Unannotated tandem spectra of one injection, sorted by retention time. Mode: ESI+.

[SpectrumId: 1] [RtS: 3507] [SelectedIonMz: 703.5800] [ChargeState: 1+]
184.025	1000
339.359	61
340.302	75
364.250	250
365.263	211
685.615	223
$$$$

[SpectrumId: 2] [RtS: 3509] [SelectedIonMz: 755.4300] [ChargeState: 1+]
339.975	173
340.967	53
341.998	186
361.373	348
362.432	168
363.348	312
364.264	78
379.377	1000
380.388	513
381.370	744
392.305	178
393.387	178
394.358	52
571.539	56
572.594	55
614.590	224
695.514	252
696.556	264
711.627	70
736.926	54
737.771	260
738.429	725
$$$$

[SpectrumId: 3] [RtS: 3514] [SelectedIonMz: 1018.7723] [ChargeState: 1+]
408.233	91
412.300	144
649.678	154
658.837	108
676.742	172
723.553	110
743.382	83
761.601	90
826.701	94
836.694	138
838.879	142
857.012	98
882.576	349
933.615	324
950.726	102
965.879	128
976.882	144
981.222	188
982.766	133
1000.871	1000
1001.738	443
1002.464	169
$$$$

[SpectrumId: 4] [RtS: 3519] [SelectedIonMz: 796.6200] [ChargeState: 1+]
183.996	1000
184.999	43
264.210	170
265.209	123
459.254	69
523.464	193
537.547	94
549.507	89
551.503	105
613.598	49
614.685	107
615.650	486
616.642	280
617.643	66
633.670	145
634.675	136
655.588	516
736.599	41
737.559	557
753.604	41
779.639	54
796.623	175
$$$$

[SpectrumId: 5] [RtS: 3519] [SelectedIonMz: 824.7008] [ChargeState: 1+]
184.073	1000
185.077	49
252.268	100
264.268	531
266.284	110
278.284	592
280.299	114
292.299	567
296.295	48
310.310	41
644.633	179
646.649	94
683.594	41
$$$$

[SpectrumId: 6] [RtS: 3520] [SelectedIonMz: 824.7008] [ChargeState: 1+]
184.038	58
632.701	61
644.678	1000
645.352	42
646.705	107
662.678	432
683.675	80
765.631	142
$$$$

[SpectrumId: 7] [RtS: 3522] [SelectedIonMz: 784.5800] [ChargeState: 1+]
184.007	1000
184.914	51
390.261	162
392.279	342
393.332	122
395.423	58
420.315	48
446.345	180
448.349	79
599.580	65
601.536	91
643.642	111
724.584	158
725.554	498
749.645	47
766.657	163
$$$$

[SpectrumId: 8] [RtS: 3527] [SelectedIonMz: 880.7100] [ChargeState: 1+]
184.007	1000
185.012	56
579.613	65
592.557	48
621.525	52
739.702	293
793.505	51
821.764	55
862.779	52
863.630	108
$$$$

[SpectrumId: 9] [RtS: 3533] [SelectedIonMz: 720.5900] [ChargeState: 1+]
184.028	1000
579.460	114
580.386	167
593.382	67
594.433	312
$$$$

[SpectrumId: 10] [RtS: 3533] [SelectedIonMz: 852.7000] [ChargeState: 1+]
184.073	1000
425.398	87
711.627	46
852.688	407
$$$$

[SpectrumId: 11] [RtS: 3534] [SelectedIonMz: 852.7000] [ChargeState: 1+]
184.025	91
711.677	1000
$$$$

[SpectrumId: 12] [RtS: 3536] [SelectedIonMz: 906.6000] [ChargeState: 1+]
183.977	1000
283.084	46
577.888	50
592.507	48
604.557	49
635.718	57
646.537	119
654.966	45
770.648	93
821.477	65
824.695	78
838.609	50
847.754	119
888.627	108
889.728	113
$$$$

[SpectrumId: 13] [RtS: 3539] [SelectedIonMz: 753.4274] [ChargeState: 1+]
339.993	166
361.369	336
362.276	58
364.253	42
379.384	1000
392.292	213
393.303	151
736.229	422
$$$$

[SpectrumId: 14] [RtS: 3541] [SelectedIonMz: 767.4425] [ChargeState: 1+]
184.040	194
339.984	142
375.401	347
393.395	1000
625.595	56
626.598	330
707.542	116
708.544	67
750.321	291
$$$$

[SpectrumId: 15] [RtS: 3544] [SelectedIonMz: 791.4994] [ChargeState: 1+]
184.000	285
184.997	54
321.960	137
417.428	470
435.412	1000
605.610	122
606.565	824
650.562	74
773.766	46
774.485	177
$$$$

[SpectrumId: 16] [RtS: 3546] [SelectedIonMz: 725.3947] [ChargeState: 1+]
333.347	243
340.005	213
351.342	1000
361.283	195
362.275	261
364.273	837
365.273	742
600.642	40
601.536	68
627.680	101
666.558	411
681.570	62
682.542	89
706.644	52
707.692	384
708.415	453
$$$$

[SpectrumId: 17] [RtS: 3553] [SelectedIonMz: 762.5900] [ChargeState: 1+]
184.023	1000
185.002	224
185.998	86
577.549	173
$$$$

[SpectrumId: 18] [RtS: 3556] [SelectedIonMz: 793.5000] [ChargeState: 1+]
184.020	756
185.088	88
322.037	144
323.097	61
323.978	152
417.486	472
418.446	303
419.477	447
435.459	1000
436.475	662
437.463	1000
606.614	126
608.590	264
612.682	69
652.589	755
668.701	100
669.752	82
733.590	106
734.594	143
774.962	62
775.655	128
776.501	537
$$$$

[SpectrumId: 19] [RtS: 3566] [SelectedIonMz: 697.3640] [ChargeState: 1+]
305.374	166
311.239	182
312.311	45
323.292	1000
340.081	236
573.595	86
599.571	89
641.538	68
661.732	46
678.747	457
679.699	742
680.331	730
$$$$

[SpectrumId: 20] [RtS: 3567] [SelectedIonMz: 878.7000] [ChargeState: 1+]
184.020	1000
577.524	117
579.557	134
592.561	40
605.662	125
695.727	46
737.688	958
742.671	49
747.697	54
761.752	64
819.753	385
861.776	44
$$$$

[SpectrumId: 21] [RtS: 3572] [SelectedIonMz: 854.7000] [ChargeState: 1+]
184.002	737
712.751	40
713.666	1000
794.639	82
795.624	75
796.633	79
$$$$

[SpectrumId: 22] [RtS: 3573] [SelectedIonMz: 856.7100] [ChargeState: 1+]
184.024	1000
185.004	71
694.707	51
715.705	169
796.664	209
797.660	165
838.764	81
$$$$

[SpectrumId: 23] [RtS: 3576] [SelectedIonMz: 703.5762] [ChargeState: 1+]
184.026	1000
339.316	44
340.292	60
364.259	224
365.263	189
685.602	226
$$$$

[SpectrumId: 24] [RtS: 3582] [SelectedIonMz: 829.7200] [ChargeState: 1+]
184.022	1000
184.932	51
688.692	175
811.762	164
$$$$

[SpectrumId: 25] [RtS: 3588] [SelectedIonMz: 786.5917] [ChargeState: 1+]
184.046	679
339.297	89
364.268	63
392.274	1000
392.944	42
395.345	367
420.332	161
448.360	464
474.389	85
768.675	221
$$$$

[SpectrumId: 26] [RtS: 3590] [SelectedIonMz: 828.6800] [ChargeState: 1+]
184.038	1000
452.510	44
629.594	109
666.698	52
687.688	659
810.861	73
811.586	87
$$$$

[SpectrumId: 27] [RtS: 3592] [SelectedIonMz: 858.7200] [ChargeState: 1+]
184.022	1000
185.004	185
717.724	80
815.612	104
840.828	43
$$$$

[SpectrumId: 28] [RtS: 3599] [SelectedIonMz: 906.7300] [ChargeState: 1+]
184.016	296
266.969	63
281.040	105
341.023	255
355.070	530
429.107	1000
503.171	66
889.152	101
$$$$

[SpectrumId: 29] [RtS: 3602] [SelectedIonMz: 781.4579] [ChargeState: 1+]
339.983	127
389.399	446
407.409	1000
656.680	201
657.688	116
764.356	268
$$$$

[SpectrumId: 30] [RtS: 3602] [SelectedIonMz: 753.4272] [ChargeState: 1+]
339.994	181
361.341	470
362.280	134
364.273	53
365.265	53
379.376	1000
389.416	41
390.287	56
392.317	544
393.295	469
612.565	111
735.771	354
736.495	339
$$$$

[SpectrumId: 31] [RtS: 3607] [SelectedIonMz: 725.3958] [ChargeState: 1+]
333.299	209
340.028	184
351.300	998
351.916	45
361.247	312
362.240	283
364.229	1000
365.243	846
601.597	60
627.612	167
666.576	598
681.482	52
682.509	125
706.994	98
707.605	377
708.380	485
$$$$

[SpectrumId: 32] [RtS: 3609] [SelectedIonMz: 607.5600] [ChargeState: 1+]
137.054	108
151.085	80
165.114	43
239.175	65
249.216	211
265.294	123
266.224	147
267.229	1000
268.165	46
323.283	57
325.244	56
495.266	109
551.343	962
589.695	63
$$$$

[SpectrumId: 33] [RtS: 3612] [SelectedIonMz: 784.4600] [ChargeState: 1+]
184.006	425
339.891	77
340.978	42
341.970	145
389.421	135
390.402	419
391.418	135
392.392	130
407.435	303
408.419	1000
409.388	333
410.404	292
600.513	86
723.552	63
724.514	602
725.528	247
766.585	137
767.439	399
$$$$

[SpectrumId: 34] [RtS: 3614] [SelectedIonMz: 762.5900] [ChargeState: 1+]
184.003	1000
185.008	235
186.026	86
577.573	336
621.651	81
$$$$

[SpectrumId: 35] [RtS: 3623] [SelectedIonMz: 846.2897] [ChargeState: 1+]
149.045	328
167.055	108
184.073	1000
185.077	127
186.077	43
221.084	559
225.042	500
227.022	42
236.029	58
239.094	365
281.051	172
295.103	148
299.061	298
355.069	67
369.121	44
$$$$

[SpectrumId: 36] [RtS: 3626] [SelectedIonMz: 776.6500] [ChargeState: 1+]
184.011	1000
184.934	56
385.284	161
387.239	44
390.281	106
392.289	484
577.541	70
591.579	297
635.601	66
758.573	109
$$$$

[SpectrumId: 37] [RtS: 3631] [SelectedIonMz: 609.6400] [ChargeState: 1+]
97.101	47
268.300	1000
269.303	638
286.310	155
287.314	108
340.357	296
341.360	279
590.623	105
591.626	667
$$$$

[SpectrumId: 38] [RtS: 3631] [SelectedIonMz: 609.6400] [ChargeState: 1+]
268.279	233
269.278	168
286.284	56
590.690	134
591.671	1000
$$$$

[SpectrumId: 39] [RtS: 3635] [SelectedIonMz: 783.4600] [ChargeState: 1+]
184.142	60
340.059	133
341.081	92
342.057	132
389.411	409
391.456	312
407.408	971
408.457	496
409.449	1000
600.612	115
723.555	350
724.633	207
765.094	46
766.384	478
$$$$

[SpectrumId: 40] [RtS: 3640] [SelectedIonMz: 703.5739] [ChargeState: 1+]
184.051	1000
339.279	58
340.288	62
364.259	216
365.270	219
685.601	213
$$$$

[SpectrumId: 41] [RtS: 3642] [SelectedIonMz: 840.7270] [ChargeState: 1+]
95.086	66
109.101	42
146.982	436
184.073	1000
236.030	50
253.236	43
280.299	52
281.305	44
292.299	457
293.302	343
294.306	88
523.245	43
635.651	83
656.629	82
657.634	363
684.964	41
775.547	50
$$$$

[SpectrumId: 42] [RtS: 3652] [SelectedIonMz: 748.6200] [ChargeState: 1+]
184.022	1000
184.965	115
364.258	412
385.268	173
563.505	52
607.614	201
730.533	101
$$$$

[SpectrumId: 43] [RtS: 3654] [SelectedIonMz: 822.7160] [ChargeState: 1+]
184.073	589
280.299	115
292.300	1000
310.310	101
644.670	46
$$$$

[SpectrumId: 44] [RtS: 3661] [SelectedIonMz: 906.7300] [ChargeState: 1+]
184.045	1000
283.171	46
594.552	117
646.622	93
723.732	48
765.821	200
770.492	41
847.772	88
889.705	51
$$$$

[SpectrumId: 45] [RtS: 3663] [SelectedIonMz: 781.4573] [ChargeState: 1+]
339.974	143
389.383	364
407.405	1000
763.557	43
764.418	211
$$$$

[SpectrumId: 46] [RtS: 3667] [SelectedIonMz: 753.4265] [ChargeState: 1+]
339.949	169
361.326	548
362.258	211
364.236	127
365.319	101
379.363	1000
389.300	44
390.336	83
392.281	796
393.301	608
612.600	101
709.608	46
710.547	55
735.678	345
736.526	323
$$$$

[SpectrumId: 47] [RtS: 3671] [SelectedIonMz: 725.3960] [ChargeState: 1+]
333.311	294
339.983	175
351.322	1000
361.262	211
362.276	227
364.259	791
365.261	591
601.649	62
627.602	125
666.520	530
682.627	87
706.723	74
707.591	359
708.387	479
$$$$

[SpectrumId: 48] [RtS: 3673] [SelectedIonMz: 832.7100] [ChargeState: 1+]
184.005	1000
184.979	187
690.694	66
691.709	514
$$$$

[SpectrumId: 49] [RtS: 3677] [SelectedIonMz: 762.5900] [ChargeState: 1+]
184.005	1000
185.013	225
186.001	81
577.538	369
621.634	225
$$$$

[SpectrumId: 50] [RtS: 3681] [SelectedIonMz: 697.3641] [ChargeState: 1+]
323.300	71
641.555	136
678.743	840
679.722	1000
680.544	82
$$$$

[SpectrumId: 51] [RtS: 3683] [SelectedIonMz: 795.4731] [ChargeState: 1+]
183.988	773
184.988	56
264.196	66
339.950	130
393.393	56
403.418	404
421.393	1000
457.283	88
459.216	49
522.543	45
523.486	75
524.505	55
614.586	81
615.634	57
648.671	104
654.589	282
670.710	156
671.682	88
735.552	242
736.560	210
777.575	106
778.486	173
$$$$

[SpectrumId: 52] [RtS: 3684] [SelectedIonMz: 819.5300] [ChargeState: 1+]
184.026	1000
185.020	197
321.995	99
445.493	503
463.442	868
634.645	73
673.694	60
678.695	66
695.680	81
759.597	57
800.758	107
801.881	100
802.584	107
$$$$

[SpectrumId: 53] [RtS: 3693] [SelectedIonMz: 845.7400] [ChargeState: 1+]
184.003	1000
184.993	241
185.998	62
459.319	46
507.322	71
660.623	172
682.791	43
683.729	115
704.770	100
787.609	48
826.991	71
827.748	368
828.567	47
845.741	86
$$$$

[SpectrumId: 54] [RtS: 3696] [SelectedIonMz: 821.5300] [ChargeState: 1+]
184.014	750
321.966	179
324.048	148
445.475	558
446.482	271
447.487	503
463.463	1000
464.474	539
465.464	894
483.378	95
548.502	74
549.559	260
550.515	307
649.521	72
674.727	86
680.671	75
696.789	128
697.766	88
761.721	120
762.653	76
803.726	241
804.580	417
$$$$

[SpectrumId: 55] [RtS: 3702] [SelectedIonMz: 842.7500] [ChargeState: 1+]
184.073	1000
294.316	75
312.326	105
368.387	50
662.680	630
$$$$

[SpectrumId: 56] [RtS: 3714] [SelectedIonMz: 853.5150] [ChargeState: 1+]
479.515	1000
577.559	65
578.544	85
580.508	41
793.652	223
794.652	157
836.469	800
$$$$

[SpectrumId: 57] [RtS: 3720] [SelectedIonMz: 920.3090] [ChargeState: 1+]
190.984	51
206.950	273
220.998	753
248.988	43
281.118	371
283.164	51
295.046	826
369.082	1000
443.223	114
517.033	46
582.559	103
737.771	125
784.636	215
860.296	61
861.767	396
902.166	61
903.212	281
$$$$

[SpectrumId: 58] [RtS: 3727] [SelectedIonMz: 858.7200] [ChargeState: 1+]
184.008	1000
184.965	191
282.982	215
561.588	219
577.603	73
599.535	73
601.568	47
673.566	81
696.707	696
697.384	46
717.767	67
771.546	92
799.638	53
840.876	68
841.797	352
$$$$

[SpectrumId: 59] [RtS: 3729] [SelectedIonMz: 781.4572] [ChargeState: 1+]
184.042	72
339.994	144
389.400	455
392.303	99
393.294	62
407.408	1000
408.017	49
420.329	52
640.580	53
656.700	98
657.786	81
721.529	170
722.555	104
762.667	41
763.800	135
764.493	226
$$$$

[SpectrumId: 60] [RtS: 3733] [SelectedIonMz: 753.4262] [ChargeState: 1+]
339.984	177
361.330	515
362.257	209
364.254	136
365.369	94
379.375	1000
390.354	73
392.280	855
393.312	808
612.585	113
629.655	48
697.732	84
709.572	62
710.704	58
734.769	92
735.626	356
736.434	316
$$$$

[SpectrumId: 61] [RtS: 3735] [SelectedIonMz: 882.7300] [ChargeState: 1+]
184.029	1000
185.105	78
197.018	259
283.004	112
287.019	61
581.585	46
599.676	62
600.525	45
621.590	51
622.559	313
623.568	106
681.698	96
741.760	259
795.529	148
797.687	42
823.775	185
847.580	98
864.792	90
865.745	200
$$$$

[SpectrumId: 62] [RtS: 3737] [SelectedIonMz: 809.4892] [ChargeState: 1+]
184.062	104
339.997	107
417.492	438
435.476	1000
749.582	152
750.601	85
792.387	182
$$$$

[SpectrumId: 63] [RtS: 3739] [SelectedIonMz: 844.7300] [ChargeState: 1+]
183.988	1000
184.966	121
659.626	94
703.691	309
825.774	110
826.761	278
$$$$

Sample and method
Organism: Homo sapiens
MS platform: LTQ Orbitrap Velos
Study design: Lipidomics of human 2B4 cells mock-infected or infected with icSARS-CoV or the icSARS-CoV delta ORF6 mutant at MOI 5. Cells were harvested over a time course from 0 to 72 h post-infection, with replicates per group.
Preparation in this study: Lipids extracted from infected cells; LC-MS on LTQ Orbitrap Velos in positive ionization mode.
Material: cells
Treatment: icSARS-CoV delta ORF6 mutant infection
Time: 48 h post-infection
Method: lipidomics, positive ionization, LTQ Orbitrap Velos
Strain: 2B4
Dose: MOI 5
Study: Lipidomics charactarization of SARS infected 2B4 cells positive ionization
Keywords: proteomics
